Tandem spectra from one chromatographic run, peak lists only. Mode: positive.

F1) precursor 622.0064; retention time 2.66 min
[189.0347, 60%]
[245.9347, 100%]
[311.9500, 61%]
[364.1631, 55%]
[393.9726, 99%]
[422.8847, 70%]
[464.8311, 60%]
[472.7180, 60%]
[476.0032, 76%]
[477.9763, 74%]
[482.8922, 58%]
[483.8854, 60%]
[589.5143, 66%]
[613.8533, 78%]

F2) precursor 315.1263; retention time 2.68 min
[149.0575, 100%]
[160.0517, 42%]
[160.1169, 33%]
[181.0464, 96%]
[207.1078, 32%]
[209.0221, 37%]
[209.1044, 46%]
[245.1306, 32%]
[258.8924, 31%]
[276.9023, 42%]
[278.0112, 35%]
[290.2387, 32%]
[299.1202, 35%]
[305.1535, 34%]

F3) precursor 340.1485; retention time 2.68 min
[133.0812, 61%]
[141.0474, 65%]
[163.0523, 51%]
[193.0362, 57%]
[194.0664, 81%]
[201.1229, 46%]
[215.1052, 60%]
[220.8701, 60%]
[241.1091, 77%]
[256.8822, 46%]
[277.9749, 46%]
[284.8790, 100%]
[329.1056, 56%]
[338.1516, 86%]

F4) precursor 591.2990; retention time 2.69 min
[153.0536, 24%]
[185.0814, 21%]
[215.0951, 25%]
[241.1014, 19%]
[242.1008, 20%]
[259.1145, 21%]
[303.1444, 81%]
[347.1682, 100%]
[348.1733, 23%]
[356.7217, 18%]
[391.1930, 65%]
[392.1929, 19%]
[559.2939, 22%]
[560.3009, 23%]

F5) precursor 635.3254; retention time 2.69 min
[109.0293, 18%]
[153.0551, 37%]
[197.0804, 14%]
[215.0887, 33%]
[216.0910, 14%]
[259.1164, 57%]
[283.1785, 28%]
[303.1435, 52%]
[347.1699, 100%]
[348.1734, 51%]
[391.1935, 100%]
[435.2219, 78%]
[436.2245, 17%]
[603.3173, 79%]

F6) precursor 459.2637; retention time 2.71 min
[85.0292, 71%]
[109.0620, 70%]
[177.1097, 66%]
[185.0413, 61%]
[221.1317, 66%]
[249.1046, 61%]
[258.0202, 61%]
[268.0635, 60%]
[305.0949, 65%]
[336.0519, 69%]
[395.0822, 59%]
[411.0556, 71%]
[414.0052, 72%]
[428.1413, 100%]

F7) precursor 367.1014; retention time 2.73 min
[181.0447, 30%]
[234.1171, 62%]
[263.1215, 70%]
[296.8661, 46%]
[298.9903, 73%]
[313.0329, 74%]
[320.0962, 100%]
[327.1107, 69%]
[355.7903, 47%]
[365.1394, 53%]
[365.2020, 47%]

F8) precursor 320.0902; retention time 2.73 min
[106.0249, 23%]
[110.9762, 23%]
[116.9857, 24%]
[167.0709, 100%]
[177.0066, 30%]
[195.0198, 50%]
[219.1019, 40%]
[239.0784, 29%]
[243.0711, 23%]
[249.1100, 76%]
[271.0471, 34%]
[283.0956, 28%]
[289.0549, 28%]
[311.1050, 27%]

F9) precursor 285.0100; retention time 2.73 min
[108.0422, 40%]
[120.0545, 5%]
[156.0102, 100%]
[157.0122, 14%]
[157.9999, 5%]
[220.0456, 5%]
[224.9284, 4%]
[283.1485, 9%]

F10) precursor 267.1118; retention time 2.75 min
[157.0441, 6%]
[159.0745, 6%]
[172.0849, 9%]
[187.0781, 8%]
[189.0921, 8%]
[204.0819, 6%]
[230.1180, 6%]
[234.0888, 6%]
[238.9235, 6%]
[249.1134, 100%]
[251.1317, 7%]
[258.0758, 8%]
[258.1293, 7%]
[265.1425, 6%]

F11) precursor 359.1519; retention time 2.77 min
[147.0477, 49%]
[173.0780, 91%]
[181.0464, 49%]
[189.0420, 64%]
[193.0614, 45%]
[207.0499, 83%]
[210.0758, 44%]
[217.1078, 100%]
[251.0847, 42%]
[277.1056, 63%]
[305.1525, 75%]
[321.1234, 43%]
[343.1525, 70%]
[343.6530, 90%]

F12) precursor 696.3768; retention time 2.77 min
[133.0827, 15%]
[153.0522, 15%]
[241.1075, 49%]
[285.1299, 18%]
[347.1710, 38%]
[391.1982, 79%]
[392.2050, 28%]
[435.2228, 100%]
[436.2264, 25%]
[479.2474, 91%]
[480.2523, 16%]
[523.2728, 29%]
[647.3506, 81%]
[648.3619, 30%]

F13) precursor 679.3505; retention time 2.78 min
[109.0256, 24%]
[153.0503, 23%]
[241.1079, 46%]
[259.1166, 19%]
[285.1186, 30%]
[303.1441, 21%]
[347.1720, 83%]
[391.1967, 100%]
[392.1931, 24%]
[435.2212, 60%]
[436.2249, 32%]
[437.2330, 26%]
[479.2514, 36%]
[480.2595, 22%]

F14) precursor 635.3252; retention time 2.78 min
[134.0882, 13%]
[151.0397, 14%]
[153.0555, 42%]
[241.1068, 32%]
[259.1180, 22%]
[271.0562, 14%]
[286.1367, 14%]
[329.1542, 19%]
[347.1706, 42%]
[391.1972, 64%]
[435.2195, 100%]
[525.4872, 14%]
[603.3313, 16%]
[604.3181, 20%]

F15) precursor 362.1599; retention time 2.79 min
[102.0907, 48%]
[109.0341, 53%]
[154.0197, 45%]
[167.0646, 88%]
[171.0605, 45%]
[193.0376, 49%]
[193.0775, 46%]
[202.0420, 61%]
[241.1128, 52%]
[242.1131, 53%]
[261.1336, 47%]
[267.0641, 68%]
[305.1436, 63%]
[359.6704, 100%]

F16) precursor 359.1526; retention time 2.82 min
[89.0618, 59%]
[151.0485, 39%]
[154.0578, 41%]
[173.0797, 85%]
[175.0532, 39%]
[189.0385, 76%]
[207.0508, 67%]
[233.0697, 100%]
[233.9340, 42%]
[251.0783, 80%]
[260.1439, 38%]
[283.1713, 37%]
[337.1504, 58%]
[343.1549, 46%]

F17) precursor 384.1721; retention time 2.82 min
[122.0685, 27%]
[127.0367, 30%]
[129.0650, 31%]
[163.1097, 26%]
[173.0753, 24%]
[217.1021, 32%]
[241.9368, 31%]
[287.1432, 30%]
[333.9083, 27%]
[347.1716, 26%]
[359.1962, 25%]
[377.1213, 28%]
[381.6780, 100%]
[382.1729, 85%]

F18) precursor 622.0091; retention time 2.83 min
[133.0823, 52%]
[177.1272, 43%]
[178.1124, 47%]
[248.9082, 50%]
[251.1268, 51%]
[263.0524, 50%]
[271.9564, 62%]
[331.9562, 70%]
[440.9362, 53%]
[443.8348, 57%]
[517.3792, 55%]
[540.0106, 59%]
[559.0250, 60%]
[619.2472, 100%]

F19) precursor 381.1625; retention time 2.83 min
[129.0525, 79%]
[133.0864, 57%]
[160.0580, 70%]
[173.0803, 68%]
[202.1037, 48%]
[217.1047, 100%]
[250.1544, 46%]
[262.1038, 61%]
[277.0963, 71%]
[303.1426, 64%]
[337.1448, 50%]
[349.1851, 70%]
[359.1599, 69%]
[359.6669, 66%]

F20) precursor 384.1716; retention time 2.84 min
[107.0666, 17%]
[173.0811, 23%]
[177.1130, 20%]
[218.1063, 26%]
[233.0638, 16%]
[239.0738, 28%]
[279.1061, 15%]
[305.1045, 21%]
[305.1554, 71%]
[306.1563, 18%]
[363.1174, 17%]
[381.1819, 24%]
[381.6848, 63%]
[382.1861, 100%]

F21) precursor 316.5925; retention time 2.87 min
[98.9740, 31%]
[159.0767, 32%]
[159.0901, 35%]
[167.0683, 46%]
[181.0493, 51%]
[205.0831, 25%]
[221.0720, 35%]
[230.0703, 23%]
[249.1105, 100%]
[283.0481, 27%]
[296.0363, 27%]
[301.1488, 45%]
[305.0982, 55%]
[314.1084, 51%]

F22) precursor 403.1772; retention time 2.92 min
[153.0510, 56%]
[173.0780, 100%]
[174.0898, 48%]
[208.0532, 48%]
[217.1036, 79%]
[233.0681, 90%]
[241.1078, 71%]
[251.0745, 47%]
[261.1349, 66%]
[268.1049, 42%]
[305.1568, 98%]
[347.1626, 63%]
[349.1775, 86%]
[401.1549, 94%]

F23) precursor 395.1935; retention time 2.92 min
[110.0342, 52%]
[133.0841, 51%]
[153.0604, 53%]
[217.0978, 50%]
[219.1246, 45%]
[242.0281, 48%]
[261.1313, 100%]
[296.1010, 47%]
[305.1672, 84%]
[331.1744, 56%]
[335.2152, 44%]
[349.1776, 69%]
[368.8754, 51%]
[369.1490, 60%]

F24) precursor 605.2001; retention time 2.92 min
[184.0531, 55%]
[185.1145, 100%]
[253.0501, 44%]
[317.1562, 56%]
[321.1179, 44%]
[332.1260, 48%]
[337.0870, 48%]
[393.3077, 49%]
[419.8259, 59%]
[445.0509, 52%]
[538.7817, 63%]
[562.1793, 56%]
[583.2719, 69%]
[602.2648, 47%]

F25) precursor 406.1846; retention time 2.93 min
[89.0634, 62%]
[100.9971, 58%]
[109.0306, 44%]
[133.0902, 55%]
[171.0607, 43%]
[175.0656, 55%]
[239.1505, 47%]
[261.1293, 96%]
[305.1534, 56%]
[347.1578, 64%]
[368.2278, 43%]
[371.8903, 53%]
[379.1971, 51%]
[404.1860, 100%]

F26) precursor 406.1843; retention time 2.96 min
[89.0587, 35%]
[133.0842, 27%]
[137.0562, 37%]
[151.0920, 40%]
[195.1226, 100%]
[217.1062, 52%]
[241.1118, 45%]
[256.8854, 27%]
[261.1273, 61%]
[285.1313, 28%]
[328.1961, 39%]
[388.8972, 36%]
[391.1953, 29%]
[403.6971, 46%]

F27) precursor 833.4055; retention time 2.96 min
[197.0878, 100%]
[203.0722, 65%]
[385.0647, 100%]
[436.2313, 64%]
[443.1843, 70%]
[449.2324, 59%]
[452.0135, 57%]
[502.7031, 60%]
[569.2981, 60%]
[663.2805, 58%]
[680.7149, 67%]
[749.9490, 55%]
[808.0157, 57%]
[829.4933, 95%]

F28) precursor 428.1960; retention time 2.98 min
[120.0794, 14%]
[178.1233, 15%]
[183.0742, 16%]
[194.0702, 15%]
[216.1216, 100%]
[217.1004, 17%]
[261.1349, 23%]
[290.1257, 15%]
[305.1522, 33%]
[349.1746, 22%]
[381.3352, 15%]
[401.7013, 17%]
[425.6542, 17%]
[426.2073, 47%]

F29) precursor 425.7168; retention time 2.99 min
[153.0645, 39%]
[189.0448, 60%]
[227.9976, 38%]
[233.0715, 70%]
[261.1311, 100%]
[262.1259, 37%]
[281.0927, 60%]
[284.1208, 41%]
[291.1155, 37%]
[305.1600, 61%]
[312.1499, 37%]
[393.2211, 44%]
[400.1326, 38%]
[401.2062, 49%]

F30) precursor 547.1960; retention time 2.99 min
[163.1087, 66%]
[165.0987, 56%]
[181.0498, 100%]
[201.0855, 58%]
[267.1702, 65%]
[273.0365, 70%]
[415.0338, 50%]
[477.1414, 51%]
[478.6698, 50%]
[479.4732, 55%]
[488.7909, 48%]
[526.5096, 48%]
[526.9901, 89%]
[529.1329, 62%]

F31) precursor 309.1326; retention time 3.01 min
[194.0753, 100%]
[195.0765, 58%]
[212.0619, 50%]
[215.0555, 87%]
[222.0665, 72%]
[257.0940, 69%]
[260.0221, 72%]
[270.9169, 66%]
[287.0736, 72%]
[290.8904, 39%]
[293.2055, 52%]
[299.8985, 83%]
[307.1029, 73%]
[307.1469, 83%]

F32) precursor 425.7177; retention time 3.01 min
[163.0721, 8%]
[167.0703, 100%]
[168.0732, 15%]
[181.0846, 11%]
[193.0842, 9%]
[234.1207, 10%]
[251.0858, 6%]
[261.1310, 12%]
[355.1520, 8%]
[356.1576, 10%]
[387.1808, 18%]
[388.1836, 11%]
[405.1905, 12%]
[406.1908, 8%]

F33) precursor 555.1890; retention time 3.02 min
[87.0446, 31%]
[167.0686, 100%]
[181.0502, 60%]
[181.0889, 50%]
[205.0801, 26%]
[283.1234, 42%]
[303.1152, 27%]
[347.2016, 28%]
[355.1546, 26%]
[388.3940, 28%]
[405.1911, 68%]
[423.5010, 31%]
[520.2274, 28%]
[553.2664, 54%]

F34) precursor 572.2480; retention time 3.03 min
[167.0689, 87%]
[181.0821, 15%]
[193.0844, 49%]
[237.1126, 17%]
[355.1525, 16%]
[387.1752, 28%]
[405.1888, 100%]
[406.1964, 32%]
[423.2010, 83%]
[424.2141, 17%]
[446.1259, 13%]
[461.1430, 18%]
[463.1890, 14%]
[479.1598, 23%]

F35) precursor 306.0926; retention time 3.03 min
[98.9761, 24%]
[129.0549, 34%]
[150.9733, 31%]
[167.0669, 29%]
[191.0016, 49%]
[222.0712, 33%]
[233.0731, 30%]
[240.0804, 49%]
[249.0934, 38%]
[259.9256, 28%]
[267.0874, 26%]
[276.0987, 27%]
[288.0831, 27%]
[297.0963, 100%]

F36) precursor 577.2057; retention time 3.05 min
[95.0852, 59%]
[133.0849, 85%]
[167.0762, 79%]
[191.0690, 56%]
[221.1150, 52%]
[233.1148, 98%]
[251.1285, 55%]
[259.1129, 73%]
[307.0142, 55%]
[403.0528, 52%]
[435.1180, 53%]
[435.1716, 59%]
[574.2100, 52%]
[575.2139, 100%]

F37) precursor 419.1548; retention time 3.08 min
[167.0696, 54%]
[205.0851, 32%]
[217.0859, 23%]
[247.0931, 23%]
[315.0849, 43%]
[330.1105, 100%]
[331.1103, 21%]
[343.1171, 28%]
[351.1217, 24%]
[369.1358, 22%]
[371.1436, 18%]
[383.1499, 76%]
[401.1624, 79%]
[402.1653, 26%]

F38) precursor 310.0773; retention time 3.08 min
[97.0284, 50%]
[153.0272, 23%]
[167.0882, 27%]
[173.0544, 33%]
[189.0081, 24%]
[211.0748, 35%]
[220.0705, 26%]
[234.9828, 24%]
[263.1072, 52%]
[264.1074, 33%]
[276.9104, 26%]
[291.1024, 100%]
[292.1047, 81%]
[295.0842, 24%]

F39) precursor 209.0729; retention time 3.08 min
[123.0450, 52%]
[145.0351, 56%]
[147.0475, 41%]
[147.1613, 10%]
[150.0662, 56%]
[152.9510, 60%]
[162.0035, 77%]
[163.0376, 43%]
[163.1437, 46%]
[177.0623, 100%]
[181.0503, 38%]
[181.0860, 59%]
[192.0764, 50%]

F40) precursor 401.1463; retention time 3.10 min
[103.0725, 41%]
[119.0838, 42%]
[133.0815, 32%]
[195.0685, 33%]
[208.0490, 61%]
[233.0648, 38%]
[239.1495, 40%]
[263.0709, 38%]
[328.9773, 46%]
[330.8803, 36%]
[347.1616, 46%]
[351.3735, 46%]
[355.1201, 37%]
[383.1515, 100%]

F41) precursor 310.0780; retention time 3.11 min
[99.0322, 59%]
[133.0466, 54%]
[173.0118, 43%]
[198.0847, 100%]
[245.0697, 61%]
[249.0133, 69%]
[264.1057, 48%]
[268.0479, 43%]
[272.8847, 56%]
[276.9919, 76%]
[290.9384, 72%]
[294.9133, 81%]
[308.1560, 99%]
[308.2032, 51%]

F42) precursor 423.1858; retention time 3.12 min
[121.0691, 7%]
[151.0748, 9%]
[163.0753, 21%]
[167.0685, 100%]
[168.0709, 14%]
[193.0855, 29%]
[201.0959, 9%]
[233.1244, 10%]
[291.0977, 9%]
[355.1536, 26%]
[356.1536, 14%]
[387.1829, 24%]
[405.1886, 37%]
[406.1891, 11%]

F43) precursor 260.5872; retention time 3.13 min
[101.0619, 25%]
[119.0833, 20%]
[167.0786, 30%]
[168.0766, 22%]
[192.0446, 24%]
[204.0131, 24%]
[209.0153, 21%]
[212.0653, 21%]
[225.1617, 21%]
[230.0559, 20%]
[240.0802, 73%]
[243.9547, 20%]
[249.0880, 100%]
[258.0910, 36%]

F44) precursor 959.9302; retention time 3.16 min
[291.0410, 79%]
[344.8495, 65%]
[366.0185, 74%]
[369.8847, 61%]
[381.0867, 70%]
[398.0790, 62%]
[405.1526, 77%]
[409.2243, 61%]
[427.0010, 71%]
[657.2156, 62%]
[679.6644, 64%]
[710.9230, 100%]
[734.1686, 96%]
[779.1292, 84%]

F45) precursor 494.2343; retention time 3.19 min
[153.0587, 82%]
[176.9735, 62%]
[181.0474, 64%]
[219.0266, 72%]
[227.0903, 60%]
[302.1154, 65%]
[331.2174, 76%]
[357.9032, 67%]
[364.1317, 71%]
[456.1521, 60%]
[468.8286, 67%]
[475.1407, 100%]
[475.8174, 73%]
[491.7399, 89%]

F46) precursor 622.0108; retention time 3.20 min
[227.9279, 29%]
[233.0678, 30%]
[245.9327, 30%]
[265.9422, 36%]
[312.1944, 27%]
[319.2564, 27%]
[415.9770, 45%]
[457.9973, 35%]
[464.8758, 27%]
[477.9801, 44%]
[520.1516, 28%]
[533.8312, 26%]
[540.0042, 100%]
[593.8839, 36%]

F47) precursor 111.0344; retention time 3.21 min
[87.0000, 37%]
[88.0216, 100%]
[91.0267, 36%]
[92.1101, 16%]
[99.0131, 47%]
[100.0311, 36%]
[100.1290, 16%]

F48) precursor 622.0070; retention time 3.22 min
[228.9192, 32%]
[248.9144, 64%]
[283.9491, 32%]
[289.9422, 34%]
[311.9383, 29%]
[331.9544, 39%]
[398.8650, 26%]
[415.9735, 27%]
[477.7276, 27%]
[477.9950, 45%]
[513.8834, 26%]
[532.7893, 33%]
[540.0094, 100%]
[550.5038, 39%]

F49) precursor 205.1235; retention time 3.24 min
[105.0336, 11%]
[113.0331, 6%]
[152.9512, 7%]
[178.1204, 100%]
[181.0527, 5%]
[188.9701, 14%]
[196.1397, 20%]
[201.0279, 5%]

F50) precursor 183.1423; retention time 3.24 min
[100.0730, 8%]
[101.0803, 4%]
[105.0762, 5%]
[113.9631, 5%]
[133.9792, 6%]
[134.9563, 6%]
[141.9585, 11%]
[156.1371, 100%]
[157.1403, 13%]
[159.9661, 10%]
[165.1073, 4%]
[171.0314, 6%]

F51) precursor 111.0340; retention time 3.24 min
[81.5221, 44%]
[90.5244, 100%]
[97.0276, 68%]
[99.5319, 89%]
[107.5196, 41%]
[109.5145, 57%]

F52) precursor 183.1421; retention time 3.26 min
[81.0667, 10%]
[93.0348, 11%]
[97.9674, 8%]
[100.0764, 11%]
[141.9645, 16%]
[156.1383, 100%]
[157.1412, 9%]
[159.9701, 21%]
[161.0958, 6%]
[162.0032, 7%]
[177.9760, 7%]
[177.9912, 6%]

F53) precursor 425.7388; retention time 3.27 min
[89.0582, 85%]
[117.0923, 49%]
[133.0770, 100%]
[166.0895, 60%]
[167.0549, 44%]
[232.1417, 65%]
[254.1382, 50%]
[277.0938, 65%]
[353.1317, 66%]
[395.2131, 45%]
[398.1401, 48%]
[414.7625, 58%]
[417.2288, 83%]
[423.7657, 51%]

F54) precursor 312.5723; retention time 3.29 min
[107.0484, 18%]
[160.9910, 19%]
[169.1924, 20%]
[179.0033, 19%]
[181.0498, 100%]
[181.9408, 24%]
[237.0246, 21%]
[248.1039, 28%]
[267.0540, 21%]
[285.0611, 21%]
[293.1578, 25%]
[295.0484, 78%]
[301.0727, 96%]
[304.9769, 21%]

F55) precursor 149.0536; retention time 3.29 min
[105.0307, 100%]
[106.0377, 18%]
[131.9688, 19%]

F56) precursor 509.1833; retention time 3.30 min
[127.0359, 6%]
[133.0633, 4%]
[181.0487, 100%]
[182.0529, 7%]
[183.0509, 4%]
[199.0603, 10%]
[237.9478, 4%]
[325.0857, 7%]
[343.1022, 22%]
[344.1098, 10%]
[363.9953, 4%]
[440.9990, 4%]
[498.4938, 19%]
[507.5018, 9%]

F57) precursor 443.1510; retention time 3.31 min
[89.0572, 64%]
[129.0521, 44%]
[133.0844, 31%]
[133.0998, 30%]
[177.1083, 33%]
[233.0774, 100%]
[238.8752, 31%]
[243.1569, 34%]
[252.1576, 38%]
[276.9516, 36%]
[299.6784, 50%]
[320.9428, 30%]
[352.1698, 31%]
[441.2356, 36%]

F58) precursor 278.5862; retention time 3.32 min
[117.0669, 18%]
[133.1022, 18%]
[168.0489, 16%]
[211.0760, 32%]
[222.0845, 18%]
[223.0747, 38%]
[224.0377, 18%]
[234.1329, 16%]
[237.0889, 27%]
[240.0714, 19%]
[244.9468, 18%]
[260.9112, 23%]
[261.1349, 22%]
[267.0917, 100%]

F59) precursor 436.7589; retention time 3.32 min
[89.0602, 100%]
[134.0898, 27%]
[177.1107, 35%]
[182.0511, 20%]
[221.1455, 46%]
[244.9114, 20%]
[249.1154, 25%]
[287.1046, 19%]
[295.0388, 23%]
[348.1728, 20%]
[359.1288, 21%]
[360.8657, 22%]
[386.8869, 28%]
[435.2311, 34%]

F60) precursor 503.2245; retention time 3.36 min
[131.0456, 100%]
[152.0564, 25%]
[179.1147, 27%]
[207.0536, 30%]
[376.8707, 28%]
[377.1867, 25%]
[391.8518, 23%]
[446.6553, 28%]
[469.2506, 81%]
[469.7502, 34%]
[470.2564, 24%]
[480.2400, 33%]
[480.7487, 26%]
[498.5069, 27%]

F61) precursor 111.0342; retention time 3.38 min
[79.0175, 92%]
[87.0061, 61%]
[88.0214, 100%]
[90.0082, 45%]
[91.0233, 51%]
[99.0110, 42%]

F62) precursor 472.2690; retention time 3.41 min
[89.0604, 37%]
[117.0867, 16%]
[124.0788, 15%]
[133.0850, 100%]
[177.1117, 54%]
[188.1011, 19%]
[199.1253, 16%]
[221.1359, 22%]
[243.1531, 19%]
[314.1736, 16%]
[353.2270, 18%]
[392.2087, 17%]
[433.1270, 17%]
[448.9904, 18%]

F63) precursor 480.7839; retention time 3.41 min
[89.0571, 43%]
[133.0849, 53%]
[134.0882, 56%]
[137.0589, 70%]
[155.0968, 39%]
[177.1121, 100%]
[213.0405, 45%]
[221.1330, 49%]
[230.1525, 60%]
[232.1292, 43%]
[254.1501, 52%]
[299.3538, 42%]
[457.8306, 38%]
[479.2163, 37%]

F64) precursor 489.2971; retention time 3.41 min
[89.0602, 92%]
[148.0807, 65%]
[177.1037, 57%]
[221.1396, 54%]
[251.0375, 60%]
[276.1565, 67%]
[277.0860, 50%]
[283.1750, 47%]
[291.0191, 57%]
[321.1266, 78%]
[368.0946, 49%]
[407.9024, 49%]
[427.3356, 52%]
[483.2829, 100%]

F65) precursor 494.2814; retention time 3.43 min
[89.0587, 43%]
[90.0633, 13%]
[133.0855, 100%]
[155.0990, 7%]
[175.0996, 11%]
[177.1110, 65%]
[178.1153, 15%]
[199.1241, 15%]
[221.1363, 23%]
[239.1463, 8%]
[243.1497, 12%]
[283.1752, 14%]
[328.2089, 7%]
[491.7650, 8%]

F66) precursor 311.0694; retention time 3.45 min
[108.0419, 10%]
[156.0100, 57%]
[156.0754, 100%]
[157.0132, 8%]
[157.0807, 5%]
[218.0228, 20%]
[230.0829, 6%]
[236.0330, 6%]
[245.1046, 29%]

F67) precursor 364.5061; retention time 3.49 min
[133.0828, 68%]
[151.0394, 57%]
[181.0488, 56%]
[184.0845, 64%]
[196.0808, 85%]
[223.1252, 81%]
[254.8764, 100%]
[259.0904, 74%]
[262.1363, 92%]
[293.2076, 60%]
[299.1602, 89%]
[326.3925, 81%]
[329.3895, 66%]
[329.8812, 85%]

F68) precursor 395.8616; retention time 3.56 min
[167.1104, 26%]
[189.0445, 35%]
[197.0942, 26%]
[249.1099, 52%]
[262.0716, 34%]
[273.8910, 28%]
[328.6630, 26%]
[342.8861, 26%]
[356.0955, 28%]
[379.1922, 26%]
[393.2161, 27%]
[393.8717, 100%]
[394.2093, 68%]
[395.8653, 60%]

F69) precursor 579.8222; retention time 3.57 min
[89.0573, 22%]
[109.0709, 23%]
[133.0855, 100%]
[134.0896, 20%]
[177.1113, 59%]
[265.1562, 19%]
[328.0811, 18%]
[379.3929, 20%]
[380.9652, 32%]
[442.4581, 20%]
[484.0492, 20%]
[495.7953, 21%]
[557.8025, 17%]
[579.8215, 27%]

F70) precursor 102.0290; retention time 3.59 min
[79.0164, 25%]
[84.9586, 24%]
[88.0208, 100%]
[97.0260, 82%]

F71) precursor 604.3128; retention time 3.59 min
[89.0582, 82%]
[131.0694, 53%]
[133.0864, 66%]
[177.1103, 100%]
[234.8506, 35%]
[254.1478, 39%]
[276.1539, 37%]
[402.7947, 40%]
[566.8604, 38%]
[593.3459, 76%]
[601.3246, 73%]
[601.8438, 61%]
[602.3478, 81%]
[602.3948, 34%]

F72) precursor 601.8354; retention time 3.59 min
[89.0609, 34%]
[133.0840, 100%]
[164.1102, 49%]
[177.1079, 64%]
[223.0719, 36%]
[233.0837, 48%]
[276.1562, 46%]
[320.1766, 52%]
[410.8277, 37%]
[460.8128, 51%]
[506.5201, 51%]
[578.5131, 35%]
[593.3243, 41%]
[593.8451, 45%]

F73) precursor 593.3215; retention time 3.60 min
[89.0604, 41%]
[133.0864, 75%]
[155.0965, 27%]
[163.1104, 23%]
[177.1112, 100%]
[197.1077, 22%]
[210.1128, 22%]
[239.1506, 33%]
[320.1906, 33%]
[349.1824, 29%]
[508.1701, 22%]
[527.8841, 22%]
[574.6849, 30%]
[590.8618, 31%]

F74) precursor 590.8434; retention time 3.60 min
[87.0430, 30%]
[108.0961, 25%]
[117.0880, 23%]
[131.0690, 26%]
[133.0851, 100%]
[145.0540, 25%]
[161.0952, 23%]
[191.1157, 25%]
[244.1591, 28%]
[354.9781, 32%]
[361.8868, 29%]
[416.0999, 30%]
[426.2448, 30%]
[556.4736, 26%]

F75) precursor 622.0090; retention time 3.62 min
[89.0573, 89%]
[117.0943, 54%]
[177.1055, 59%]
[201.0103, 54%]
[221.1359, 100%]
[243.9496, 55%]
[244.0359, 77%]
[314.2815, 58%]
[336.9393, 54%]
[348.7179, 58%]
[413.9693, 67%]
[415.9724, 59%]
[478.2160, 58%]
[615.8515, 55%]

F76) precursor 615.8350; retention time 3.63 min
[89.0566, 100%]
[133.0881, 68%]
[135.0978, 53%]
[197.0771, 91%]
[199.0933, 85%]
[210.1135, 56%]
[235.1353, 60%]
[252.1652, 53%]
[254.1396, 84%]
[359.9229, 67%]
[499.8138, 52%]
[530.2741, 60%]
[538.9886, 52%]
[589.1779, 51%]

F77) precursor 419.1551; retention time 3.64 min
[89.0580, 18%]
[167.0704, 30%]
[205.0853, 32%]
[247.0991, 22%]
[265.1084, 28%]
[315.0887, 34%]
[330.1120, 58%]
[331.1157, 35%]
[336.0986, 25%]
[343.1180, 18%]
[369.1324, 27%]
[383.1489, 76%]
[401.1571, 100%]
[402.1627, 28%]

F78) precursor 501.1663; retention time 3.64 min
[83.0213, 5%]
[133.0847, 5%]
[202.1015, 3%]
[224.9707, 3%]
[272.0642, 3%]
[385.0799, 3%]
[441.1504, 100%]
[442.1603, 30%]
[443.1695, 6%]
[493.1384, 5%]

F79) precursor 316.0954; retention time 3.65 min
[107.0843, 33%]
[110.0704, 46%]
[158.9986, 44%]
[177.0414, 43%]
[185.0403, 66%]
[185.9087, 52%]
[209.0461, 39%]
[211.0800, 54%]
[241.0772, 40%]
[243.0526, 35%]
[250.0849, 100%]
[291.0439, 46%]
[296.9065, 74%]
[297.1373, 45%]

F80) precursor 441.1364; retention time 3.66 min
[89.0616, 83%]
[133.0805, 51%]
[166.0844, 31%]
[177.1105, 100%]
[208.1392, 38%]
[221.1429, 29%]
[261.9099, 28%]
[282.2143, 30%]
[287.1971, 28%]
[305.0979, 33%]
[305.1461, 31%]
[344.1140, 37%]
[422.1357, 34%]
[439.2691, 34%]

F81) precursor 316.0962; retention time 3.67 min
[90.0531, 27%]
[105.0696, 19%]
[107.0498, 100%]
[108.0527, 23%]
[133.0646, 55%]
[134.0672, 15%]
[149.0569, 21%]
[160.1310, 12%]
[165.0576, 28%]
[191.1056, 16%]
[191.9373, 26%]
[212.0827, 22%]
[300.0494, 13%]
[300.1959, 10%]

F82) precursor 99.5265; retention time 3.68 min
[80.9881, 64%]
[88.0229, 100%]
[91.0255, 53%]
[97.0083, 84%]
[97.0284, 47%]

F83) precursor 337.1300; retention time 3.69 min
[95.0837, 75%]
[121.9830, 73%]
[202.1101, 55%]
[207.0661, 46%]
[237.0820, 49%]
[261.8715, 66%]
[263.8889, 48%]
[285.1587, 51%]
[290.1458, 46%]
[297.9026, 52%]
[326.9114, 62%]
[331.1067, 51%]
[335.1828, 59%]
[335.2176, 100%]

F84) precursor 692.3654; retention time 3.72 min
[89.0639, 56%]
[110.0657, 59%]
[177.0845, 66%]
[299.1310, 72%]
[316.1941, 53%]
[377.1484, 62%]
[396.8177, 53%]
[475.5053, 53%]
[556.3498, 70%]
[575.3544, 67%]
[609.3994, 55%]
[689.9001, 90%]
[690.3873, 60%]
[690.4183, 100%]

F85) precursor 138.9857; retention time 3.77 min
[84.9578, 83%]
[102.9692, 61%]
[120.9798, 100%]

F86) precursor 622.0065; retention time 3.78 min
[226.9081, 43%]
[270.9462, 52%]
[311.9534, 42%]
[331.9538, 100%]
[351.9673, 77%]
[375.9561, 42%]
[376.3134, 51%]
[379.0367, 43%]
[410.1150, 56%]
[475.9910, 69%]
[477.9952, 73%]
[536.1150, 45%]
[540.0070, 72%]
[545.4607, 69%]

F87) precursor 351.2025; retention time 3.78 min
[147.1163, 29%]
[164.0786, 29%]
[207.0303, 30%]
[243.9168, 27%]
[251.1554, 22%]
[263.1677, 7%]
[271.9177, 24%]
[272.9202, 45%]
[328.8891, 25%]
[334.2077, 22%]
[342.8778, 27%]
[349.1093, 14%]
[349.2012, 100%]

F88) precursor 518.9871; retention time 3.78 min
[89.0531, 31%]
[136.0133, 30%]
[197.1251, 39%]
[248.9241, 29%]
[251.0947, 31%]
[318.8747, 34%]
[388.8760, 35%]
[406.8427, 29%]
[442.4789, 35%]
[481.2801, 35%]
[493.8053, 29%]
[499.3041, 28%]
[507.5139, 100%]
[510.5097, 35%]

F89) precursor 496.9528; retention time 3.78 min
[131.0726, 32%]
[133.0865, 100%]
[146.0897, 38%]
[177.1186, 33%]
[221.1404, 61%]
[271.1261, 30%]
[290.3202, 37%]
[312.1369, 35%]
[389.3648, 31%]
[415.0984, 33%]
[416.8997, 30%]
[416.9498, 31%]
[470.3341, 40%]
[495.2598, 39%]

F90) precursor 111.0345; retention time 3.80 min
[79.0151, 68%]
[88.0222, 100%]
[97.0076, 90%]
[99.0082, 80%]
[99.9363, 24%]
[108.9526, 25%]

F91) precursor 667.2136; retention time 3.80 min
[137.0562, 39%]
[153.0533, 35%]
[189.0511, 44%]
[249.0887, 46%]
[327.1960, 42%]
[440.1364, 100%]
[441.1441, 53%]
[481.9538, 50%]
[487.7630, 38%]
[513.0777, 46%]
[514.3159, 39%]
[521.8395, 39%]
[547.0278, 56%]
[648.8885, 38%]

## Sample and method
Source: Homo sapiens
Acquired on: maXis
Preparation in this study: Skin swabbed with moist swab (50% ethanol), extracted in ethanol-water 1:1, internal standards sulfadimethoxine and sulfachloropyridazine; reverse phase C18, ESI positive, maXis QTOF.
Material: facial skin swab
Extract: ethanol-water 1:1
Method: C18 reverse phase, ESI positive, maXis
Clinical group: healthy
Project: Shiseido skin samples
